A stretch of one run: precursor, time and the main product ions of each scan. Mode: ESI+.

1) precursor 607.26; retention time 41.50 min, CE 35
     Mass  Height %
-------------------
   607.09       100

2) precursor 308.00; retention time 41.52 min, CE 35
     Mass  Height %
-------------------
   265.68         3
   279.73         1
   307.71       100

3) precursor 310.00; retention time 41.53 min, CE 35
     Mass  Height %
-------------------
   267.69         3
   309.69       100

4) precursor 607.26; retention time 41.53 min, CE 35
     Mass  Height %
-------------------
   395.07         1
   396.03         1
   607.07       100

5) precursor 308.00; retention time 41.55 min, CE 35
     Mass  Height %
-------------------
   265.64         3
   279.83         1
   307.69       100

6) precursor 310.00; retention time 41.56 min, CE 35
     Mass  Height %
-------------------
   267.69         3
   281.71         1
   309.69       100

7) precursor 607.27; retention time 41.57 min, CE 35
     Mass  Height %
-------------------
   395.01         1
   607.01       100

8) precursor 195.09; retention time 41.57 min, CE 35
     Mass  Height %
-------------------
   194.77       100

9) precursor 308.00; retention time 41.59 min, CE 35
     Mass  Height %
-------------------
   265.71         2
   307.76       100

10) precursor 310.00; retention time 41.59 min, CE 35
     Mass  Height %
-------------------
   267.71         3
   281.72         1
   309.70       100

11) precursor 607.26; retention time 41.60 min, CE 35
     Mass  Height %
-------------------
   395.94         1
   607.07       100

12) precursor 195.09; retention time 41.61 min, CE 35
     Mass  Height %
-------------------
   107.03         1
   124.89         1
   136.91         1
   148.91         1
   150.98         1
   159.03         1
   166.85         1
   176.78         1
   194.76       100

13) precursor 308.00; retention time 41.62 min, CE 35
     Mass  Height %
-------------------
   265.63         3
   279.80         1
   289.91         1
   307.71       100

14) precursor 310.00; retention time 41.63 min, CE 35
     Mass  Height %
-------------------
   267.68         3
   281.75         1
   309.76       100

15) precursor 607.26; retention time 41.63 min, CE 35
     Mass  Height %
-------------------
   395.11         1
   396.05         1
   607.08       100

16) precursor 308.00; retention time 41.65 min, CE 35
     Mass  Height %
-------------------
   265.75         3
   279.86         1
   307.72       100

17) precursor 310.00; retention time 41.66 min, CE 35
     Mass  Height %
-------------------
   267.66         3
   281.77         1
   309.70       100

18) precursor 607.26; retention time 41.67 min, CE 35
     Mass  Height %
-------------------
   394.99         1
   396.13         1
   607.07       100

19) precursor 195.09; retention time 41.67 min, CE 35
     Mass  Height %
-------------------
   194.77       100

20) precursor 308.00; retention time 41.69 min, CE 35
     Mass  Height %
-------------------
   265.75         3
   279.81         1
   307.68       100

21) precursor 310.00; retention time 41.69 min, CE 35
     Mass  Height %
-------------------
   267.75         3
   309.71       100

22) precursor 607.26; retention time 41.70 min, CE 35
     Mass  Height %
-------------------
   395.00         1
   396.03         1
   607.03       100

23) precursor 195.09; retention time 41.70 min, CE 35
     Mass  Height %
-------------------
   194.79       100

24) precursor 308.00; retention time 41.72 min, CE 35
     Mass  Height %
-------------------
   265.67         3
   279.85         1
   307.68       100

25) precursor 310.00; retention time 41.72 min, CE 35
     Mass  Height %
-------------------
   267.69         3
   281.82         1
   309.70       100

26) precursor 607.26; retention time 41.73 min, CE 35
     Mass  Height %
-------------------
   396.04         1
   607.10       100

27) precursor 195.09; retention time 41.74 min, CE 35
     Mass  Height %
-------------------
   176.82         1
   194.79       100

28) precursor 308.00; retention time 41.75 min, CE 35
     Mass  Height %
-------------------
   265.66         3
   279.73         1
   307.67       100

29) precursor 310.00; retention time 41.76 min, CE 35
     Mass  Height %
-------------------
   241.99         1
   263.87         1
   265.15         1
   267.68         3
   268.78         1
   273.86         1
   281.78         1
   292.23         1
   309.66       100

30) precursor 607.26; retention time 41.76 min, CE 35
     Mass  Height %
-------------------
   395.02         1
   396.01         1
   607.06       100

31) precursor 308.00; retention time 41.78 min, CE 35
     Mass  Height %
-------------------
   265.69         3
   307.73       100

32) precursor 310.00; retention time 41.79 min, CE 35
     Mass  Height %
-------------------
   267.65         3
   291.90         1
   309.66       100

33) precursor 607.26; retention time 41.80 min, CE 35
     Mass  Height %
-------------------
   395.03         1
   395.98         1
   607.03       100

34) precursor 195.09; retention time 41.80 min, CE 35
     Mass  Height %
-------------------
   194.79       100

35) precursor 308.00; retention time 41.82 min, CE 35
     Mass  Height %
-------------------
   265.64         3
   279.80         1
   307.73       100

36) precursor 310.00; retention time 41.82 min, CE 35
     Mass  Height %
-------------------
   267.70         3
   309.71       100

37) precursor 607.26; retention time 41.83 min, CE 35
     Mass  Height %
-------------------
   395.01         1
   396.16         1
   607.09       100

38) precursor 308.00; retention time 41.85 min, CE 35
     Mass  Height %
-------------------
   265.75         3
   279.79         1
   307.72       100

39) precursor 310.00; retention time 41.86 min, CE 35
     Mass  Height %
-------------------
   267.75         3
   309.73       100

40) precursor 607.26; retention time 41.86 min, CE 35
     Mass  Height %
-------------------
   395.10         1
   396.08         1
   607.08       100

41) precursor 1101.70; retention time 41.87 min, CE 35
     Mass  Height %
-------------------
   485.23         5
   486.01         7
   487.16         4
   599.23         2
   607.07         4
   608.03         4
   633.10         3
   647.15        10
   648.18        14
   664.44         4
   665.07        57
   666.01       100
   745.23         3
   834.90         4
   859.87         5
   892.32        12
   893.19        19
   971.14         5
  1043.66        18
  1044.35        53
  1084.39        46

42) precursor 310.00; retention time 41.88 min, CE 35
     Mass  Height %
-------------------
   266.83         1
   267.76         3
   268.76         1
   281.78         1
   291.00         1
   292.02         1
   293.05         1
   309.66       100

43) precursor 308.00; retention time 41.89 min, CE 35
     Mass  Height %
-------------------
   265.68         3
   307.71       100

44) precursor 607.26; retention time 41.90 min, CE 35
     Mass  Height %
-------------------
   607.03       100

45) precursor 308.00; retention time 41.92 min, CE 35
     Mass  Height %
-------------------
   265.68         3
   307.71       100

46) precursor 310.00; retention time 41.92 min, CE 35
     Mass  Height %
-------------------
   267.61         3
   281.84         1
   309.72       100

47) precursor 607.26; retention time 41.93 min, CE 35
     Mass  Height %
-------------------
   395.94         1
   607.09       100

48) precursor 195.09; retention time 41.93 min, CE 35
     Mass  Height %
-------------------
   107.02         1
   112.93         1
   120.93         1
   148.96         1
   184.84         1
   186.06         1
   194.74       100

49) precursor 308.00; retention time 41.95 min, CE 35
     Mass  Height %
-------------------
   265.74         3
   279.80         1
   307.74       100

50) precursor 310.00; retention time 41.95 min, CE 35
     Mass  Height %
-------------------
   267.69         3
   309.76       100

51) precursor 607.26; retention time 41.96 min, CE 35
     Mass  Height %
-------------------
   396.16         1
   607.10       100

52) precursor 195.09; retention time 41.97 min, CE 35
     Mass  Height %
-------------------
   106.94         1
   120.85         1
   152.95         1
   158.81         1
   174.18         1
   194.71       100

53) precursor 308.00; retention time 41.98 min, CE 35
     Mass  Height %
-------------------
   265.66         3
   279.75         1
   307.67       100

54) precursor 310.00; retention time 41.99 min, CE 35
     Mass  Height %
-------------------
   267.67         3
   281.79         1
   309.69       100

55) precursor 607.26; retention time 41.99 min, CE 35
     Mass  Height %
-------------------
   394.94         1
   396.01         1
   607.04       100

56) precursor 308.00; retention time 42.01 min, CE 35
     Mass  Height %
-------------------
   265.60         3
   307.71       100

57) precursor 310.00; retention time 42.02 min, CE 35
     Mass  Height %
-------------------
   267.74         3
   281.77         1
   309.70       100

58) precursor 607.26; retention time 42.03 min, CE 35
     Mass  Height %
-------------------
   395.04         1
   396.14         1
   607.07       100

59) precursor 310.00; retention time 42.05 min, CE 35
     Mass  Height %
-------------------
   267.70         3
   291.84         1
   309.73       100

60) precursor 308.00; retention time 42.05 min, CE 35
     Mass  Height %
-------------------
   265.63         3
   279.75         1
   307.75       100

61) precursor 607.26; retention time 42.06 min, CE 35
     Mass  Height %
-------------------
   395.02         1
   396.12         1
   607.07       100

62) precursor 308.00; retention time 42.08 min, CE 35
     Mass  Height %
-------------------
   265.76         3
   279.86         1
   307.69       100

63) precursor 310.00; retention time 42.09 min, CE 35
     Mass  Height %
-------------------
   267.66         3
   309.70       100

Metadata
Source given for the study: Solanum lycopersicum
Acquired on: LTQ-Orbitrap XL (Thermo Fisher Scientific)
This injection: dev stage: stage 1 fruit; ecotype: Micro-Tom; cultivar: Micro-Tom; organism: Solanum lycopersicum; tissue: fruit
Study: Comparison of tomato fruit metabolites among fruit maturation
